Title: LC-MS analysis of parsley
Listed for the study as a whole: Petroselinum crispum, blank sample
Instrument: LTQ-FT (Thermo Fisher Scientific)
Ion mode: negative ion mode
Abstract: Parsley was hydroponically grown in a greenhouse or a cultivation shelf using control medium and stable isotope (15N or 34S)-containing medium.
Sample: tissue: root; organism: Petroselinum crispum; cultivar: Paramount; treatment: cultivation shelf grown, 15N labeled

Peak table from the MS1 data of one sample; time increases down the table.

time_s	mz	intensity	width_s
779	671.9653	2.5e4	50
779	560.7603	2.0e4	54
779	480.1713	1.8e4	50
779	403.0863	1.6e4	16
779	406.3212	1.4e4	22
779	448.5400	1.4e4	52
781	562.9570	6.6e4	52
781	405.1088	5.5e4	22
781	562.0762	5.3e4	54
781	677.0309	4.8e4	52
781	673.2247	3.9e4	50
781	563.8406	3.6e4	54
781	614.1938	2.8e4	16
781	729.2615	2.6e4	28
781	479.8506	2.5e4	54
781	483.0768	2.5e4	52
781	730.2541	1.6e4	28
781	729.1754	1.6e4	16
781	731.2144	1.3e4	23
781	729.2994	1.2e4	21
781	729.3332	1.2e4	21
781	505.1412	1.1e4	14
781	276.3807	1.1e4	12
783	519.2154	6.8e4	50
783	750.2122	6.0e4	54
783	612.6501	5.6e4	52
783	1120.6223	5.3e4	52
783	1124.1286	5.3e4	50
783	748.6487	5.2e4	50
783	1127.6572	4.2e4	50
783	518.4660	4.0e4	50
783	1122.3725	4.0e4	50
783	675.7574	3.9e4	50
783	518.8405	3.7e4	47
783	1125.8901	3.5e4	50
783	471.1487	3.1e4	14
783	1354.0272	2.8e4	45
783	615.8006	2.7e4	52
783	1381.8682	2.6e4	47
783	520.7206	2.5e4	47
783	1129.4295	2.2e4	47
783	562.5163	2.1e4	56
783	520.3434	2.1e4	47
783	1108.2559	2.1e4	18
783	481.7811	2.1e4	47
783	559.8863	1.6e4	47
783	749.4297	1.5e4	50
783	387.1239	1.3e4	18
783	405.1244	1.1e4	24
785	614.1762	3.8e4	22
785	690.9466	3.6e4	22
785	839.1665	3.5e4	47
785	145.8491	3.5e4	18
785	847.0813	3.4e4	50
785	610.5677	3.4e4	71
785	417.1250	3.1e4	16
785	846.0839	3.0e4	50
785	966.1361	2.5e4	45
785	751.7821	2.2e4	40
785	377.0857	2.1e4	19
785	345.4744	1.8e4	26
785	516.2310	1.7e4	48
785	533.1363	1.7e4	20
785	611.6065	1.7e4	37
785	750.9968	1.5e4	34
785	960.9668	1.5e4	47
785	325.1522	1.4e4	21
785	368.5052	1.3e4	29
785	341.1040	1.3e4	22
785	734.1898	1.1e4	16
787	405.0934	6.1e4	20
787	959.6839	4.6e4	71
787	482.1044	2.7e4	52
787	207.0505	2.7e4	25
787	519.5909	2.6e4	47
787	450.5087	2.3e4	50
787	345.4792	2.0e4	23
787	1015.3136	1.9e4	14
787	840.1477	1.8e4	47
787	729.2744	1.7e4	29
787	725.3086	1.2e4	23
787	387.1257	1.2e4	26
787	729.1621	1.1e4	22
787	394.8337	1.1e4	29
789	962.2544	6.3e4	54
789	967.4369	5.2e4	58
789	673.1972	3.3e4	14
789	683.2095	2.7e4	20
789	480.4923	2.2e4	52
789	729.1686	1.7e4	23
789	449.9446	1.5e4	48
789	921.2705	1.4e4	28
789	729.1552	1.3e4	18
789	179.0558	1.3e4	8
791	207.0512	4.0e4	20
791	729.2011	3.4e4	26
791	552.7655	3.2e4	28
791	426.1254	3.0e4	32
791	502.5138	2.2e4	26
791	729.2675	2.2e4	30
791	225.0614	2.2e4	34
791	757.2253	2.0e4	22
791	385.0990	1.8e4	20
791	516.7261	1.6e4	46
791	921.2579	1.5e4	46
791	728.9865	1.4e4	22
791	325.1576	1.4e4	29
794	729.2541	5.1e4	30
794	690.9536	3.3e4	30
794	1343.8964	3.0e4	45
794	483.7273	3.0e4	47
794	387.1083	2.8e4	16
794	789.6581	2.7e4	42
794	1348.9421	2.6e4	45
794	1071.8445	2.6e4	14
794	561.6368	2.0e4	42
794	517.3460	2.0e4	44
794	729.1807	2.0e4	24
794	1413.4672	1.8e4	14
794	368.5153	1.8e4	47
794	480.8138	1.6e4	52
794	1118.8775	1.4e4	56
794	681.2093	1.2e4	42
795	903.2681	6.6e4	30
795	1241.4026	6.5e4	12
795	516.9739	6.0e4	52
795	561.1982	4.7e4	52
795	560.3229	4.2e4	52
795	579.1783	4.1e4	15
795	614.1608	4.1e4	16
795	481.1359	3.9e4	52
795	547.2146	3.9e4	8
795	813.2647	3.6e4	50
795	613.6966	3.3e4	50
795	552.7492	3.2e4	24
795	559.4503	2.3e4	50
795	518.0923	2.3e4	50
795	768.2418	2.1e4	16
795	491.1256	2.1e4	8
795	564.7268	1.8e4	71
795	417.1252	1.5e4	18
795	564.2830	1.5e4	20
795	450.7913	1.4e4	52
797	614.7468	6.3e4	50
797	732.2085	4.9e4	26
797	1245.3889	4.0e4	22
797	614.1818	3.9e4	30
797	517.5946	1.6e4	32
799	227.0773	5.3e4	22
799	773.2205	4.5e4	32
799	1151.3690	3.3e4	13
799	993.3433	2.6e4	12
799	552.7740	2.6e4	32
799	1322.4294	2.2e4	9
799	345.4824	1.8e4	44
799	721.1980	1.7e4	20
799	225.0617	1.6e4	32
799	551.1945	1.3e4	13
799	747.8697	1.2e4	43
801	1233.4029	6.9e4	11
801	1007.3328	6.1e4	12
801	747.0920	4.7e4	52
801	191.0555	4.1e4	7
801	891.2545	2.9e4	11
801	1065.3239	2.8e4	9
801	904.2703	2.6e4	13
801	651.2254	2.2e4	14
801	889.2680	1.6e4	10
801	451.0740	1.5e4	20
801	957.1273	1.5e4	54
801	549.1506	1.4e4	11
801	345.4726	1.1e4	28
803	209.0663	6.7e4	11
803	984.2953	5.3e4	16
803	1155.3565	4.4e4	11
803	1251.3928	4.3e4	13
803	813.2353	3.0e4	12
803	419.1411	2.2e4	7
803	1073.3321	2.1e4	7
803	975.2460	1.9e4	16
803	633.2020	1.7e4	14
803	1215.3926	1.7e4	7
803	1232.3943	1.5e4	10
803	975.3189	1.4e4	14
803	789.6416	1.2e4	10
805	943.2581	5.0e4	16
805	533.1581	4.5e4	18
805	935.2745	3.7e4	10
805	690.9435	2.2e4	9
805	894.2634	2.0e4	6
805	881.2536	1.6e4	12
805	745.5414	1.6e4	45
805	1156.8588	1.5e4	10
805	539.1388	1.3e4	7
805	1285.3753	1.3e4	6
807	601.1306	4.4e4	14
807	531.1570	2.3e4	12
807	502.5164	1.8e4	32
807	1070.3419	1.7e4	19
807	533.1881	1.3e4	16
